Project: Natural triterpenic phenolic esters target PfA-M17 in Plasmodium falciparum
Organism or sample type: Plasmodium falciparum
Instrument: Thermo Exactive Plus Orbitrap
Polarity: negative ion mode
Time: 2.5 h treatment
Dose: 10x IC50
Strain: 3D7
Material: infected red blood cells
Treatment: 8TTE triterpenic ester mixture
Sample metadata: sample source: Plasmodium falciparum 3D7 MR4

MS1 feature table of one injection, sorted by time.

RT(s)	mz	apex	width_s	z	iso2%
415	98.973	2.7e6	4	-	-
415	206.085	7.9e5	5	-	-
415	158.925	7.2e5	5	-	-
415	304.061	4.5e5	4	-	-
417	140.976	3.7e6	4	-	-
417	345.069	7.8e5	16	-	-
419	176.056	6.9e5	17	-	-
419	402.090	5.2e5	14	-	-
421	292.936	7.9e5	13	-	-
422	158.925	1.5e6	6	-	-
422	194.871	1.1e6	6	-	-
422	194.972	8.7e5	8	-	-
422	194.917	6.2e5	9	-	-
422	782.805	4.8e5	20	-	-
422	176.932	1.5e6	3	-	-
422	139.980	1.3e6	13	-	-
423	158.925	1.9e6	14	-	-
424	684.828	2.3e6	23	-	-
424	194.558	7.7e5	3	-	-
424	588.856	4.5e5	23	-	-
425	537.737	6.8e5	19	-	-
425	195.243	4.9e5	5	-	-
425	195.332	4.4e5	10	-	-
425	195.950	1.9e6	19	-	-
425	245.042	7.4e5	18	-	-
426	392.903	1.9e6	25	-	-
426	292.914	2.0e6	13	-	-
426	195.019	1.1e6	5	-	-
426	490.880	6.9e5	26	-	-
427	391.903	4.7e5	19	-	-
427	292.914	2.5e6	9	-	-
427	292.959	5.9e5	12	-	-
428	292.931	1.9e6	23	-	-
429	132.946	6.8e5	27	-	-
430	292.915	2.4e6	6	-	-
430	390.912	4.6e5	15	-	-
430	121.969	4.9e5	24	-	-
431	194.965	1.1e6	3	-	-
432	122.966	1.5e6	18	-	-
432	194.951	4.3e6	4	-	-
432	96.977	2.9e6	7	-	-
432	96.986	8.0e5	2	-	-
432	496.861	5.0e5	31	-	-
432	96.949	4.9e5	3	-	-
433	96.962	3.0e6	3	-	-
433	292.927	2.7e6	3	-	-
433	96.976	2.5e6	3	-	-
433	176.939	2.0e6	12	-	-
433	176.939	1.6e6	5	-	-
433	194.952	1.5e6	3	-	-
433	194.925	1.1e6	4	-	-
433	96.983	7.0e5	4	-	-
433	300.908	6.1e5	20	-	-
433	292.885	4.1e5	5	-	-
433	176.941	4.1e5	5	-	-
434	139.980	1.6e6	17	-	-
434	398.885	4.3e5	31	-	-
435	220.942	1.3e6	30	-	-
436	176.940	9.8e5	5	-	-
436	194.966	6.3e5	5	-	-
436	194.917	5.7e5	5	-	-
436	292.931	1.4e6	9	-	-
436	194.957	4.2e5	3	-	-
438	193.035	1.5e6	5	-	-
438	122.966	1.3e6	7	-	-
438	219.946	4.2e5	34	-	-
438	194.872	7.0e5	4	-	-
439	141.016	7.8e5	3	-	-
439	177.040	7.0e5	4	-	-
439	132.946	6.5e5	5	-	-
440	178.972	8.4e5	4	-	-
440	510.857	6.0e5	14	-	-
440	122.966	1.3e6	9	-	-
440	139.980	1.0e6	8	-	-
440	194.965	5.1e5	3	-	-
441	194.942	9.7e5	3	-	-
443	552.951	1.9e6	5	1	5
443	412.881	9.0e5	16	-	-
443	204.123	7.7e5	10	1	-
443	650.928	7.0e5	5	1	6
443	96.968	1.2e6	4	-	-
444	519.050	2.1e6	4	1	3
444	153.103	6.3e5	6	1	-
444	96.976	4.9e5	3	-	-
444	617.027	4.2e5	5	1	-
444	429.057	1.5e6	6	1	-
445	261.027	2.2e6	13	1	6
446	288.217	7.1e5	5	1	-
446	141.016	3.3e6	6	-	-
447	216.928	1.6e6	8	-	-
447	304.229	1.0e6	5	1	-
447	314.904	9.9e5	10	-	-
447	217.002	8.2e5	6	1	-
447	116.928	7.8e5	4	-	-
447	178.972	2.9e6	10	-	-
447	150.055	7.4e5	4	-	-
447	236.077	6.7e5	14	1	-
448	372.080	9.6e5	5	1	-
448	110.975	8.0e5	12	-	-
448	172.134	6.9e5	6	1	-
448	208.952	6.0e5	8	-	-
448	221.102	4.1e5	5	-	-
449	274.104	2.8e6	7	1	1
449	140.986	9.8e5	12	-	-
450	280.238	3.3e6	3	1	-
450	275.197	1.2e6	2	1	-
450	345.275	1.1e6	3	1	-
450	344.243	8.8e5	4	1	-
450	273.217	8.2e5	4	1	-
450	218.102	7.7e5	4	1	-
450	219.087	7.5e5	4	1	-
450	423.029	5.0e5	5	1	-
450	272.186	4.8e5	6	1	-
450	235.118	4.8e5	6	-	-
450	203.092	4.7e5	6	-	-
450	332.243	4.6e5	3	1	-
450	290.196	4.5e5	6	1	-
450	159.066	4.4e5	4	-	-
450	174.113	4.3e5	5	-	-
450	229.191	4.2e5	6	-	-
451	176.935	2.8e6	3	-	-
451	193.035	2.2e6	15	1	23
451	103.040	2.2e6	3	1	-
451	89.024	1.8e6	5	1	-
451	202.144	6.7e5	4	1	-
451	101.024	6.5e5	4	-	-
451	158.118	5.3e5	11	1	-
451	327.168	4.6e5	3	1	-
452	132.946	3.0e6	2	-	-
452	321.230	2.3e6	3	1	31
452	316.215	1.6e6	3	1	32
452	119.034	1.4e6	25	1	28
452	320.199	1.4e6	3	1	34
452	155.001	1.2e6	8	1	4
452	211.073	1.1e6	4	1	29
452	308.199	9.4e5	3	1	79
452	322.170	9.4e5	3	-	-
452	402.090	7.4e5	6	1	-
452	174.956	7.3e5	10	-	-
452	324.167	6.1e5	3	-	-
452	321.194	6.0e5	2	-	-
452	197.058	5.3e5	4	-	-
452	194.058	4.4e5	4	-	-
452	127.001	4.3e5	3	-	-
452	154.928	1.4e6	7	-	-
452	387.009	1.0e6	5	1	-
452	266.152	5.0e5	3	1	29
452	248.141	4.9e5	4	1	30
452	156.925	4.5e5	5	-	-
452	264.173	4.2e5	4	1	-
453	250.157	2.2e6	3	1	33
453	284.154	1.7e6	3	1	65
453	216.092	1.6e6	2	1	67
453	249.173	1.5e6	4	1	33
453	286.134	1.3e6	3	1	65
453	214.113	1.2e6	3	1	68
453	270.139	8.3e5	3	1	74
453	116.972	5.5e5	4	-	-
453	177.040	3.9e6	8	1	1
453	134.943	1.5e6	8	-	-
453	122.975	8.0e5	9	-	-
454	229.011	4.0e6	5	1	2
454	325.114	1.4e6	5	1	-
454	326.988	6.5e5	5	1	-
454	197.807	4.0e6	5	1	43
454	195.810	3.2e6	5	1	-
454	94.925	5.0e5	4	-	-
456	87.045	4.0e6	3	-	-
456	272.088	6.5e5	5	1	-
457	326.064	8.0e5	5	1	33
459	177.040	2.6e6	8	-	-
461	146.045	1.9e6	2	-	-
461	268.982	1.2e6	5	1	2
461	343.019	1.1e6	4	1	2
461	206.982	1.0e6	5	1	39
461	172.009	9.8e5	5	-	-
462	87.045	3.6e6	2	-	-
465	87.045	3.7e6	2	1	-
465	89.024	1.5e6	2	-	-
465	290.087	7.1e5	7	1	-
466	260.087	4.2e5	5	1	-
467	96.969	3.0e6	10	-	-
467	260.153	2.9e6	16	1	-
467	204.091	7.0e5	8	-	-
469	96.969	2.3e6	4	-	-
471	233.077	1.2e6	5	1	-
471	125.001	1.6e6	5	1	39
472	157.025	2.0e6	5	1	-
472	203.067	8.0e5	5	1	-
474	128.035	5.3e5	3	-	-
475	141.016	7.8e5	2	-	-
476	126.019	2.5e6	2	-	-
476	195.810	2.1e6	5	1	-
476	164.011	1.9e6	2	-	-
476	129.038	1.7e6	2	-	-
476	199.804	1.2e6	4	-	-
477	155.001	3.0e6	13	-	-
477	132.946	2.2e6	23	-	-
477	194.946	1.2e6	6	-	-
477	204.091	9.9e5	15	1	-
477	122.975	6.9e5	12	-	-
477	94.980	4.3e5	4	-	-
477	134.894	1.2e6	25	-	-
479	180.006	1.1e6	5	1	36
479	226.011	8.3e5	5	1	-
479	185.993	6.8e5	5	1	32
479	257.077	6.0e5	3	1	-
480	119.035	9.2e5	74	-	-
480	210.038	4.7e5	4	1	-
483	229.011	3.8e6	12	1	2
483	110.985	2.6e6	2	-	-
484	211.001	1.4e6	8	1	-
484	246.977	1.0e6	8	1	34
484	370.009	7.9e5	8	1	32
484	290.042	4.7e5	7	1	-
484	334.032	2.9e6	8	1	1
485	287.051	1.4e6	6	1	-
486	110.985	4.3e6	4	1	1
486	289.032	1.4e6	11	1	-
486	146.961	8.1e5	8	-	-
487	265.168	6.5e5	59	1	34
487	168.943	5.3e5	9	-	-
488	250.157	4.3e5	37	-	-
488	216.092	2.9e6	35	-	-
488	203.067	4.1e5	5	1	-
491	267.065	2.4e6	14	1	5
491	259.021	2.1e6	13	-	-
491	321.230	7.7e5	34	-	-
491	218.089	2.0e6	25	-	-
492	103.040	2.7e6	5	-	-
492	252.173	4.8e5	47	-	-
493	286.151	5.0e5	53	-	-
494	103.040	2.9e6	2	-	-
494	154.928	1.4e6	36	-	-
494	249.054	9.4e5	6	1	6
494	156.925	4.7e5	36	-	-
495	284.154	8.0e5	53	1	-
496	171.006	9.3e5	15	1	-
497	103.040	2.9e6	4	-	-
500	103.040	2.9e6	6	-	-
500	283.069	1.4e6	6	1	33
500	94.925	9.6e5	37	-	-
500	265.049	4.8e5	5	1	-
501	92.928	1.5e6	37	-	-
502	259.021	3.0e6	8	1	2
502	103.040	2.8e6	2	-	-
505	239.058	1.4e6	6	1	31
505	322.043	5.4e5	8	1	-
506	116.893	1.6e6	3	-	-
506	103.040	3.4e6	4	-	-
507	262.039	4.4e5	6	1	27
507	118.890	5.5e5	5	-	-
508	217.082	2.9e6	6	1	-
508	114.895	1.5e6	6	-	-
508	253.059	1.3e6	6	1	31
509	211.073	2.3e6	62	1	-
509	195.042	1.8e6	66	-	-
509	184.001	1.8e6	15	1	-
511	89.024	3.3e6	4	-	-
513	404.052	1.1e6	8	1	6
513	307.073	6.5e5	6	-	-
513	613.158	1.5e6	6	1	8
513	364.034	6.5e5	9	1	41
513	635.140	4.3e5	7	1	8
515	328.057	3.4e6	9	1	4
516	215.032	4.3e5	14	1	-
516	160.061	1.7e6	6	1	-
517	103.040	4.3e6	9	-	-
517	213.071	7.6e5	61	1	-
517	116.928	5.4e5	63	-	-
518	288.119	4.1e5	6	1	-
520	229.011	6.2e5	21	-	-
520	194.095	1.9e6	53	-	-
521	116.972	2.1e6	60	1	38
521	160.998	1.2e6	30	-	-
521	197.039	6.6e5	66	-	-
521	146.982	5.7e5	55	-	-
523	89.024	3.1e6	4	-	-
523	196.092	6.5e5	53	1	-
526	267.065	7.1e5	9	1	-
528	322.043	1.7e6	11	1	-
529	89.024	2.8e6	7	-	-
529	127.001	1.3e6	31	-	-
529	171.027	9.5e5	33	-	-
529	259.021	1.2e6	21	-	-
535	174.956	5.9e5	100	-	-
536	178.972	1.6e6	28	-	-
536	130.050	2.6e6	2	-	-
538	198.051	6.5e5	7	-	-
540	103.040	4.7e6	2	-	-
540	88.040	7.4e5	7	-	-
540	212.053	4.5e5	7	1	-
541	168.990	3.5e6	11	-	-
542	103.040	4.6e6	2	-	-
542	130.050	4.4e6	3	-	-
542	153.016	4.8e5	7	-	-
544	103.040	4.1e6	6	-	-
544	119.947	8.3e5	11	-	-
545	124.984	2.6e6	2	-	-
545	181.947	5.2e5	11	-	-
546	97.965	1.1e6	7	-	-
547	124.984	3.8e6	5	-	-
547	143.991	2.7e6	10	-	-
548	159.965	4.8e5	8	-	-
549	188.017	1.2e6	10	1	-
550	171.986	6.6e5	10	1	-
550	168.990	3.6e6	2	-	-
550	87.008	1.7e6	20	-	-
551	103.040	4.6e6	3	-	-
551	155.009	2.4e6	7	1	-
552	96.969	4.6e6	2	-	-
552	87.008	2.3e6	2	-	-
552	89.024	1.6e6	2	-	-
552	200.165	1.5e6	4	-	-
552	100.040	9.5e5	46	-	-
555	223.019	3.0e6	21	1	-
555	185.042	2.6e6	21	1	-
555	89.024	1.8e6	7	-	-
555	217.002	1.8e6	73	-	-
555	178.972	1.7e6	16	1	-
555	156.990	1.2e6	56	-	-
555	116.972	1.1e6	18	-	-
555	211.074	1.1e6	21	1	34
555	181.009	9.9e5	19	-	-
555	99.006	9.3e5	20	-	-
555	250.993	6.6e5	12	-	-
555	155.032	6.5e5	21	-	-
555	160.998	6.3e5	19	1	34
555	154.928	6.1e5	18	-	-
556	169.011	1.4e6	6	-	-
556	219.086	2.0e6	59	1	-
557	194.095	1.4e6	21	1	36
557	159.066	9.2e5	24	1	-
558	87.008	4.2e6	7	-	-
560	169.011	1.8e6	4	-	-
560	141.092	5.8e5	94	-	-
560	308.124	1.1e6	9	-	-
560	201.025	8.6e5	31	-	-
560	267.065	6.5e5	8	1	-
560	121.031	5.7e5	82	-	-
561	110.975	6.1e5	6	-	-
563	96.969	4.2e6	10	-	-
563	158.118	3.6e6	20	1	-
563	200.165	2.5e6	20	-	-
563	169.048	1.0e6	20	-	-
563	113.022	4.5e5	21	-	-
565	217.002	1.7e6	14	-	-
565	115.040	1.1e6	9	1	-
566	218.139	4.1e6	28	-	-
567	144.967	7.3e5	8	-	-
568	214.181	4.6e6	21	-	-
568	251.014	4.1e5	9	-	-
569	197.006	1.9e6	5	1	-
569	213.037	7.5e5	8	-	-
569	206.967	4.2e5	8	-	-
570	100.040	1.1e6	18	-	-
573	141.017	4.6e6	4	-	-
576	540.052	2.1e6	8	1	3
576	993.653	1.8e6	7	2	-
576	601.076	6.0e5	7	2	-
576	200.165	9.8e5	4	-	-
583	364.118	1.1e6	6	1	5
584	200.165	3.2e6	7	-	-
585	194.095	6.1e5	40	1	-
586	185.043	2.1e6	39	-	-
592	320.091	1.3e6	7	1	5
593	218.139	3.0e6	30	-	-
593	217.002	2.1e6	30	-	-
593	178.972	9.1e5	90	-	-
593	211.074	4.4e5	112	-	-
594	276.198	2.6e6	13	-	-
595	223.019	2.5e6	75	-	-
595	173.002	1.0e6	7	1	5
596	158.118	3.5e6	104	1	-
596	181.009	7.7e5	92	-	-
604	200.165	3.6e6	21	-	-
604	276.198	3.4e6	12	-	-
610	377.113	4.6e5	8	1	-
613	217.002	2.1e6	4	-	-
616	200.165	3.9e6	11	-	-
616	313.080	1.6e6	14	1	-
616	155.001	5.3e5	98	-	-
617	148.007	6.1e5	7	-	-
620	200.165	4.0e6	8	1	-
620	217.002	2.2e6	6	-	-
620	213.017	1.5e6	11	1	-
620	205.028	9.8e5	8	1	14
623	147.066	5.9e5	11	1	-
623	282.168	5.4e5	71	-	-
624	155.032	6.0e5	88	1	-
624	217.002	2.3e6	2	-	-
624	298.163	5.7e5	71	-	-
627	200.165	3.7e6	20	-	-
627	217.002	2.2e6	18	-	-
630	115.040	4.6e5	72	-	-
634	245.113	3.1e6	5	1	-
634	405.030	1.4e6	7	1	-
634	421.004	6.3e5	8	1	-
634	345.009	4.8e5	8	1	-
634	267.095	4.8e5	7	1	-
